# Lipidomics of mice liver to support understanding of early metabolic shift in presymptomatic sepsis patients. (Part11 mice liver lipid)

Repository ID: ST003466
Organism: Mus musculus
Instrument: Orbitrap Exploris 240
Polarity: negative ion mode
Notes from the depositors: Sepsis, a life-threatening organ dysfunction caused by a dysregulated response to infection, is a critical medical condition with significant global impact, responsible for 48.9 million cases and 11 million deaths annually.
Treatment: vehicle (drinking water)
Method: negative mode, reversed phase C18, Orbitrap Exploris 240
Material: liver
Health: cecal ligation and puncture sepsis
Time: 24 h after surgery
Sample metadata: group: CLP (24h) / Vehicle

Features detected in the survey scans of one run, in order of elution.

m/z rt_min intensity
1409.325 14.45 3.2e5
1408.325 14.45 2.3e5
224.027 14.45 2.2e5
297.047 14.45 2.0e5
225.025 14.45 2.0e5
1422.345 14.45 1.8e5
1484.231 14.45 1.3e5
1421.344 14.45 1.2e5
240.059 14.45 1.0e5
387.097 14.45 6.6e4
965.195 14.45 6.5e4
1474.205 14.46 1.7e5
254.917 14.46 9.7e4
241.057 14.46 8.3e4
1364.206 14.53 8.9e4
1285.194 14.53 8.8e4
1362.210 14.54 1.1e5
1361.211 14.54 7.3e4
707.611 14.55 1.7e5
607.328 14.55 1.1e5
1294.225 14.55 9.5e4
684.607 14.56 3.9e5
1248.219 14.56 3.5e5
711.625 14.56 2.7e5
762.622 14.56 1.9e5
572.852 14.56 1.2e5
808.613 14.56 7.3e4
1312.202 14.56 6.9e4
1293.225 14.56 6.7e4
1157.168 14.57 3.1e5
1247.219 14.57 2.7e5
1218.135 14.57 2.3e5
1217.134 14.57 1.9e5
1309.187 14.57 1.5e5
219.845 14.57 1.0e5
1338.271 14.57 8.4e4
1369.158 14.57 6.4e4
1233.255 14.58 1.4e5
668.620 14.58 1.0e5
1331.305 14.59 3.0e5
748.402 14.60 1.1e5
1188.252 14.60 8.9e4
1098.201 14.60 7.0e4
1342.195 14.60 6.7e4
706.636 14.61 1.2e5
1097.201 14.61 6.3e4
696.607 14.62 8.2e4
693.596 14.64 1.3e5
748.607 14.65 1.1e5
670.591 14.66 3.0e5
697.610 14.66 2.1e5
313.078 14.68 3.5e5
1482.343 14.68 1.6e5
225.025 14.68 1.3e5
224.027 14.68 1.3e5
297.047 14.68 1.2e5
240.059 14.68 7.3e4
1220.134 14.69 8.2e4
743.139 14.72 7.0e4
713.575 14.77 2.4e5
785.536 14.77 1.8e5
781.562 14.77 1.4e5
1397.237 14.78 8.9e4
1187.250 14.82 1.4e5
1303.243 14.82 7.6e4
1098.203 14.82 6.3e4
1158.168 14.83 2.2e5
1405.326 14.83 2.1e5
1157.168 14.84 1.8e5
239.060 14.88 2.2e5
297.047 14.88 1.1e5
224.027 14.88 8.5e4
225.025 14.88 8.0e4
313.078 14.89 1.8e5
1340.267 14.89 7.2e4
598.854 14.89 6.9e4
327.921 14.90 7.2e4
707.613 14.91 3.0e5
762.622 14.91 2.6e5
808.612 14.91 1.1e5
1445.949 15.00 7.4e4
239.060 15.07 1.8e5
224.027 15.07 6.9e4
313.078 15.08 1.3e5
297.047 15.08 7.7e4
1479.345 15.08 6.6e4
1421.949 15.17 3.4e5
1443.931 15.17 1.2e5
493.242 15.20 4.1e5
346.018 15.20 1.8e5
212.911 15.20 1.0e5
219.845 15.20 9.9e4
221.842 15.20 7.7e4
873.610 15.20 7.3e4
261.892 15.20 6.6e4
502.137 15.20 6.5e4
1400.234 15.20 6.3e4
723.478 15.21 9.5e4
1473.980 15.28 2.1e5
1423.964 15.40 1.3e5
